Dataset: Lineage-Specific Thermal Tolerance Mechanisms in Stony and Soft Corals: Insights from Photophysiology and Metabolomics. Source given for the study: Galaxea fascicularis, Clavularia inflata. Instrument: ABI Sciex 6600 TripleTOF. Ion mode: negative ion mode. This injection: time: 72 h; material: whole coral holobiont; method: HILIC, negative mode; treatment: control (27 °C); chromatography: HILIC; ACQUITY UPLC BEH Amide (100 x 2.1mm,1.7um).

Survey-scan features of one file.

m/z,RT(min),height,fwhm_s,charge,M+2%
832.602,2.75,5.6e3,3,1,-
786.180,2.75,5.5e3,3,1,82
553.517,2.75,4.6e3,3,-,-
665.182,2.75,3.6e3,3,-,-
353.135,2.75,2.6e3,5,-,-
503.226,2.75,2.5e3,3,-,-
754.192,2.75,2.4e3,3,-,-
224.091,2.75,2.3e3,3,-,-
961.519,2.75,2.0e3,7,-,-
333.168,2.76,3.1e4,3,1,-
673.168,2.76,1.6e4,3,1,64
452.082,2.76,1.4e4,3,-,-
983.510,2.76,1.3e4,8,-,-
208.120,2.76,1.1e4,3,-,-
360.094,2.76,9.1e3,3,-,-
607.371,2.76,6.8e3,3,1,-
366.130,2.76,5.0e3,3,-,-
333.973,2.76,3.8e3,10,-,-
751.418,2.76,3.7e3,5,-,-
753.417,2.76,3.7e3,5,-,-
692.130,2.76,3.4e3,3,1,98
328.118,2.76,3.0e3,3,-,-
240.028,2.76,2.9e3,11,-,-
256.004,2.76,2.8e3,15,-,-
97.029,2.76,2.2e3,13,-,-
413.254,2.76,1.9e3,24,-,-
553.266,2.77,1.8e4,3,1,-
146.866,2.77,1.6e4,28,-,-
454.079,2.77,1.4e4,3,1,-
297.997,2.77,8.9e3,16,-,-
303.137,2.77,8.5e3,3,-,-
148.863,2.77,6.1e3,21,-,-
589.359,2.77,5.2e3,4,-,-
299.993,2.77,4.9e3,18,-,-
530.142,2.77,4.1e3,3,-,-
590.372,2.77,3.7e3,5,-,-
539.107,2.77,3.4e3,4,-,-
767.400,2.77,2.5e3,5,-,-
997.506,2.77,2.3e3,7,-,-
393.111,2.79,3.0e3,4,-,-
359.070,2.79,2.9e3,4,-,-
198.034,2.79,2.7e3,4,-,-
307.093,2.79,2.4e3,3,-,-
805.568,2.79,2.1e3,7,-,-
670.418,2.79,2.0e3,6,-,-
528.305,2.79,2.0e3,3,-,-
716.177,2.79,2.0e3,4,-,-
587.344,2.80,2.3e3,4,-,-
460.993,2.80,2.2e3,4,-,-
464.985,2.80,2.1e3,15,-,-
572.319,2.80,2.0e3,6,-,-
463.985,2.80,1.9e3,14,-,-
236.092,2.81,7.2e3,3,-,-
702.457,2.81,7.0e3,4,1,-
462.988,2.81,4.0e3,10,-,-
354.986,2.81,4.0e3,10,-,-
356.981,2.81,3.7e3,12,-,-
409.984,2.81,3.6e3,14,1,50
628.419,2.81,3.6e3,4,1,-
195.975,2.81,3.4e3,15,-,-
301.983,2.81,3.2e3,18,-,-
579.339,2.81,3.1e3,3,-,-
434.301,2.81,3.1e3,3,-,-
515.991,2.81,3.0e3,8,-,-
407.987,2.81,2.8e3,13,-,-
774.526,2.81,2.7e3,4,-,-
193.978,2.81,2.7e3,22,-,-
367.059,2.81,2.6e3,5,-,-
517.988,2.81,2.4e3,9,-,-
303.978,2.81,2.4e3,14,-,-
1052.015,2.81,2.0e3,3,-,-
461.989,2.81,2.0e3,8,-,-
489.489,2.81,1.9e3,12,-,-
490.487,2.81,1.9e3,8,-,-
658.170,2.82,2.6e4,4,1,62
398.196,2.82,7.1e3,4,-,-
682.213,2.82,3.2e3,4,1,-
738.352,2.82,2.9e3,6,-,-
376.133,2.82,1.9e3,3,-,-
355.128,2.83,1.2e4,3,-,-
319.152,2.83,9.0e3,3,-,-
321.094,2.83,2.4e3,3,-,-
152.936,2.83,1.9e3,22,-,-
582.131,2.84,1.9e4,3,1,15
698.523,2.84,6.4e3,4,1,-
642.389,2.84,4.7e3,5,1,35
516.129,2.84,3.7e3,5,1,-
721.153,2.84,2.3e3,3,-,-
297.030,2.86,4.1e3,3,-,-
414.190,2.86,2.8e3,3,-,-
441.307,2.86,2.0e3,6,-,-
492.164,2.87,3.3e3,5,-,-
323.185,2.87,2.5e3,5,-,-
992.560,2.88,1.5e4,3,-,-
260.077,2.88,1.4e4,9,1,-
755.488,2.88,7.2e3,4,1,47
210.040,2.88,3.0e3,8,-,-
500.136,2.88,2.7e3,6,-,-
309.072,2.88,2.7e3,3,-,-
601.259,2.88,2.0e3,5,-,-
591.155,2.88,1.9e3,7,-,-
242.067,2.89,2.1e4,8,1,-
505.339,2.89,1.5e4,5,1,-
738.425,2.89,1.4e4,4,1,56
355.985,2.89,2.7e3,14,-,-
440.181,2.89,2.5e3,3,-,-
140.975,2.89,2.2e3,15,-,-
742.456,2.90,3.0e4,3,1,45
273.109,2.90,1.2e4,4,-,-
555.138,2.90,7.9e3,5,-,-
241.082,2.90,6.9e3,4,-,-
197.092,2.90,4.0e3,3,-,-
838.002,2.90,2.6e3,10,-,-
142.972,2.90,2.3e3,15,-,-
383.483,2.90,2.0e3,10,-,-
683.197,2.91,5.5e3,4,1,-
710.396,2.91,4.3e3,3,1,68
503.323,2.91,4.1e3,3,-,-
437.206,2.91,3.6e3,3,-,-
606.328,2.93,2.4e4,4,1,39
657.138,2.93,2.2e4,4,1,-
429.294,2.93,1.0e4,3,-,-
716.439,2.93,9.1e3,4,1,-
498.138,2.93,8.1e3,7,-,-
714.424,2.93,8.1e3,4,-,-
164.035,2.93,4.3e3,23,-,-
459.264,2.93,3.0e3,3,-,-
297.144,2.93,3.0e3,3,-,-
766.190,2.93,2.2e3,6,-,-
535.279,2.93,2.0e3,5,-,-
431.136,2.93,2.0e3,6,-,-
692.255,2.94,3.0e4,4,1,43
542.335,2.94,2.8e4,4,1,-
690.257,2.94,2.1e4,4,1,-
706.234,2.94,1.6e4,6,1,103
654.292,2.94,1.4e4,6,1,78
1157.699,2.94,1.2e4,3,1,60
594.437,2.94,9.2e3,4,1,-
545.352,2.94,9.2e3,5,-,-
366.129,2.94,8.9e3,3,-,-
393.112,2.94,8.3e3,4,1,-
374.175,2.94,6.6e3,3,-,-
562.304,2.94,6.6e3,5,1,30
148.040,2.94,6.0e3,28,-,-
710.229,2.94,6.0e3,6,1,-
327.231,2.94,5.9e3,3,-,-
139.040,2.94,4.1e3,23,-,-
1088.506,2.94,4.0e3,4,-,-
993.527,2.94,3.7e3,6,-,-
625.224,2.94,3.2e3,9,-,-
346.103,2.94,2.9e3,3,-,-
429.153,2.94,2.8e3,6,-,-
718.318,2.94,2.7e3,3,-,-
640.263,2.94,2.6e3,3,-,-
537.261,2.94,2.1e3,4,-,-
401.119,2.94,2.1e3,9,-,-
658.287,2.94,2.0e3,4,-,-
337.164,2.94,1.9e3,22,-,-
642.263,2.94,1.9e3,5,-,-
602.301,2.95,2.7e4,3,1,73
1025.678,2.95,2.5e4,3,1,23
577.298,2.95,2.0e4,3,-,-
1047.523,2.95,1.9e4,4,1,37
1045.523,2.95,1.8e4,4,1,-
266.102,2.95,1.7e4,3,-,-
477.308,2.95,1.5e4,4,-,-
632.311,2.95,1.0e4,5,1,71
767.406,2.95,9.8e3,4,1,56
478.324,2.95,9.8e3,5,-,-
501.282,2.95,9.0e3,4,1,-
341.063,2.95,6.6e3,10,-,-
590.154,2.95,5.9e3,3,-,-
765.433,2.95,5.6e3,4,1,-
487.238,2.95,5.0e3,4,-,-
642.425,2.95,3.4e3,3,-,-
960.479,2.95,3.4e3,6,-,-
579.305,2.95,3.1e3,4,-,-
1085.497,2.95,3.1e3,6,1,61
674.503,2.95,2.8e3,3,-,-
492.343,2.96,3.2e4,5,1,-
1083.499,2.96,6.6e3,6,-,-
316.165,2.96,6.4e3,3,-,-
1081.497,2.96,5.9e3,6,1,-
376.185,2.96,4.8e3,3,-,-
580.309,2.96,4.5e3,6,-,-
540.320,2.96,4.5e3,3,-,-
1050.519,2.96,3.5e3,4,-,-
343.061,2.96,2.9e3,8,-,-
578.213,2.96,2.7e3,3,-,-
363.178,2.96,2.5e3,7,-,-
536.154,2.96,2.2e3,3,-,-
552.365,2.97,3.4e4,4,1,44
655.479,2.97,3.1e4,6,1,-
490.328,2.97,3.1e4,5,1,-
325.201,2.97,2.5e4,4,1,-
669.495,2.97,1.8e4,5,1,-
361.176,2.97,6.5e3,5,-,-
276.061,2.97,4.3e3,3,-,-
457.301,2.97,3.7e3,5,-,-
613.244,2.97,2.9e3,5,-,-
502.372,2.97,2.5e3,4,-,-
1044.518,2.97,2.4e3,5,-,-
258.061,2.98,2.3e4,4,1,-
243.171,2.98,2.3e4,3,-,-
214.071,2.98,1.5e4,3,-,-
138.055,2.98,1.4e4,4,-,-
360.094,2.98,1.2e4,3,-,-
759.325,2.98,1.1e4,3,-,-
767.396,2.98,8.2e3,3,1,67
174.041,2.98,7.9e3,4,-,-
715.447,2.98,7.4e3,7,-,-
182.045,2.98,7.3e3,4,-,-
1180.767,2.98,5.9e3,3,-,-
655.403,2.98,4.0e3,5,1,-
1182.764,2.98,4.0e3,3,-,-
594.363,2.98,3.9e3,4,-,-
869.555,2.98,3.9e3,4,-,-
541.123,2.98,2.1e3,8,-,-
514.304,2.99,2.0e4,4,1,-
1007.494,2.99,1.3e4,4,1,84
520.324,2.99,9.5e3,6,1,-
941.605,2.99,7.7e3,4,1,-
871.568,2.99,6.6e3,3,-,-
534.273,2.99,5.3e3,4,-,-
614.391,2.99,4.9e3,4,-,-
576.282,2.99,4.9e3,3,-,-
1122.818,2.99,4.4e3,4,1,-
550.350,2.99,4.2e3,4,-,-
331.114,2.99,3.9e3,3,-,-
222.076,2.99,3.4e3,4,-,-
409.221,2.99,3.1e3,5,-,-
939.591,2.99,2.8e3,3,-,-
971.526,2.99,2.8e3,3,-,-
612.242,2.99,2.7e3,11,-,-
479.328,2.99,2.6e3,5,-,-
492.238,2.99,2.4e3,3,-,-
909.546,3.00,3.2e4,3,1,-
522.268,3.00,2.8e4,6,1,38
562.231,3.00,2.1e4,6,1,11
957.476,3.00,1.8e4,6,1,54
881.515,3.00,1.7e4,3,1,-
354.166,3.00,1.5e4,3,-,-
529.310,3.00,1.2e4,5,-,-
1025.518,3.00,1.1e4,3,1,41
843.535,3.00,1.0e4,3,-,-
517.321,3.00,8.1e3,8,-,-
427.291,3.00,6.1e3,6,-,-
381.190,3.00,5.8e3,6,-,-
385.223,3.00,5.4e3,5,-,-
1020.493,3.00,5.2e3,4,-,-
675.149,3.00,5.2e3,6,-,-
841.523,3.00,4.7e3,3,-,-
578.208,3.00,4.5e3,3,-,-
1055.479,3.00,3.9e3,4,-,-
772.308,3.00,3.9e3,6,-,-
643.481,3.00,3.8e3,4,-,-
538.245,3.00,3.7e3,6,-,-
677.146,3.00,3.3e3,6,-,-
908.534,3.00,3.0e3,3,-,-
624.227,3.00,2.7e3,6,-,-
508.234,3.00,2.5e3,4,-,-
291.064,3.00,2.5e3,4,-,-
809.530,3.00,2.5e3,3,-,-
612.376,3.00,2.4e3,3,-,-
973.517,3.00,2.3e3,4,-,-
516.074,3.00,2.3e3,4,-,-
574.211,3.01,2.5e4,6,1,78
885.546,3.01,2.4e4,4,1,19
927.616,3.01,2.0e4,3,1,-
987.577,3.01,1.8e4,4,1,47
959.546,3.01,1.5e4,3,1,67
883.530,3.01,1.2e4,3,1,-
462.838,3.01,1.2e4,6,1,-
512.202,3.01,9.5e3,3,1,-
359.127,3.01,6.8e3,6,-,-
855.501,3.01,5.2e3,3,-,-
322.103,3.01,5.1e3,6,-,-
533.304,3.01,4.3e3,4,-,-
629.465,3.01,3.4e3,3,-,-
519.320,3.01,2.6e3,6,-,-
601.381,3.01,2.3e3,3,-,-
369.226,3.02,2.5e4,4,1,-
405.096,3.02,2.0e4,4,1,-
556.219,3.02,1.8e4,6,1,-
577.297,3.02,1.0e4,4,-,-
520.252,3.02,7.2e3,3,-,-
572.199,3.02,5.8e3,4,-,-
1043.509,3.02,5.0e3,7,-,-
460.830,3.02,3.2e3,5,-,-
407.202,3.02,2.6e3,8,-,-
500.276,3.03,2.8e4,4,-,-
474.341,3.03,1.8e4,4,1,-
899.587,3.03,1.4e4,4,1,-
987.674,3.03,1.4e4,4,1,-
293.112,3.03,1.3e4,3,-,-
337.104,3.03,1.0e4,3,-,-
405.201,3.03,6.3e3,4,-,-
365.043,3.03,5.9e3,3,-,-
652.247,3.03,5.8e3,5,-,-
851.382,3.03,3.5e3,4,-,-
958.529,3.03,3.0e3,4,-,-
626.224,3.03,2.3e3,9,-,-
544.303,3.04,3.9e4,4,1,-
204.050,3.04,3.8e4,3,-,-
516.319,3.04,3.5e4,7,-,-
602.299,3.04,2.3e4,3,1,-
430.091,3.04,1.8e4,3,-,-
329.122,3.04,1.5e4,4,-,-
1017.489,3.04,1.4e4,4,1,92
518.317,3.04,1.3e4,6,-,-
223.071,3.04,1.1e4,4,-,-
654.249,3.04,1.0e4,4,-,-
355.174,3.04,9.8e3,6,-,-
373.112,3.04,9.6e3,3,-,-
555.138,3.04,9.3e3,3,-,-
836.540,3.04,9.3e3,4,1,-
1015.484,3.04,7.1e3,3,-,-
200.038,3.04,6.9e3,3,-,-
460.280,3.04,6.5e3,3,1,-
321.108,3.04,6.0e3,3,-,-
824.580,3.04,5.6e3,4,1,-
985.660,3.04,4.9e3,4,-,-
668.230,3.04,3.2e3,6,-,-
137.036,3.04,3.2e3,3,-,-
142.050,3.04,2.8e3,6,-,-
796.546,3.04,2.2e3,6,-,-
834.524,3.04,2.0e3,5,-,-
494.237,3.05,3.6e4,3,-,-
989.460,3.05,3.6e4,3,-,-
546.182,3.05,3.4e4,3,1,69
556.313,3.05,3.4e4,3,-,-
572.378,3.05,2.4e4,3,-,-
166.050,3.05,2.0e4,61,-,-
534.199,3.05,1.9e4,4,-,-
1027.439,3.05,1.7e4,3,1,-
548.376,3.05,1.7e4,4,1,-
628.324,3.05,1.7e4,3,1,36
300.039,3.05,1.6e4,3,-,-
252.063,3.05,1.6e4,3,-,-
931.519,3.05,1.6e4,3,-,-
496.235,3.05,1.4e4,3,-,-
283.092,3.05,1.4e4,3,-,-
759.322,3.05,1.3e4,3,-,-
246.137,3.05,1.3e4,3,-,-
277.049,3.05,1.3e4,3,-,-
317.033,3.05,9.2e3,3,-,-
1026.445,3.05,8.8e3,3,-,-
611.242,3.05,7.8e3,11,-,-
498.260,3.05,7.4e3,4,-,-
670.230,3.05,6.4e3,3,-,-
610.310,3.05,6.0e3,4,-,-
574.374,3.05,5.8e3,3,-,-
522.319,3.05,5.5e3,3,-,-
367.211,3.05,5.4e3,11,-,-
254.061,3.05,4.5e3,4,-,-
618.283,3.05,4.1e3,4,-,-
616.288,3.05,3.5e3,3,-,-
1081.691,3.05,3.2e3,2,-,-
259.013,3.05,3.1e3,3,-,-
995.460,3.05,2.6e3,2,-,-
155.910,3.05,2.3e3,3,-,-
369.143,3.06,3.4e4,2,-,-
258.061,3.06,2.6e4,3,-,-
371.091,3.06,2.4e4,3,-,-
335.043,3.06,1.9e4,2,-,-
434.897,3.06,1.8e4,3,1,-
333.166,3.06,1.8e4,2,-,-
578.294,3.06,1.3e4,4,-,-
134.893,3.06,9.3e3,11,-,-
399.259,3.06,8.4e3,13,-,-
192.957,3.06,8.2e3,4,-,-
240.050,3.06,8.1e3,3,-,-
917.623,3.06,7.8e3,4,-,-
609.227,3.06,7.5e3,4,-,-
361.174,3.06,5.7e3,2,-,-
176.980,3.06,4.9e3,4,-,-
957.625,3.06,3.9e3,6,-,-
457.263,3.06,3.8e3,7,-,-
453.273,3.06,3.0e3,4,-,-
974.695,3.06,2.7e3,3,-,-
931.612,3.07,2.4e4,4,1,14
945.656,3.07,1.8e4,4,1,-
594.270,3.07,1.5e4,2,-,-
327.105,3.07,5.9e3,4,-,-
945.664,3.08,1.9e4,5,1,-
585.365,3.08,1.8e4,3,-,-
301.091,3.08,1.0e4,4,-,-
208.119,3.08,8.4e3,3,-,-
434.265,3.08,8.1e3,4,-,-
725.388,3.08,4.2e3,3,-,-
229.002,3.09,3.1e4,3,-,-
655.514,3.09,3.1e4,4,1,-
652.367,3.09,3.0e4,3,1,-
71.014,3.09,2.8e4,3,-,-
213.024,3.09,2.0e4,3,-,-
1091.758,3.09,1.1e4,3,-,-
507.348,3.09,5.7e3,4,-,-
1053.660,3.09,4.6e3,4,-,-
522.387,3.09,4.6e3,4,-,-
134.046,3.09,4.3e3,6,-,-
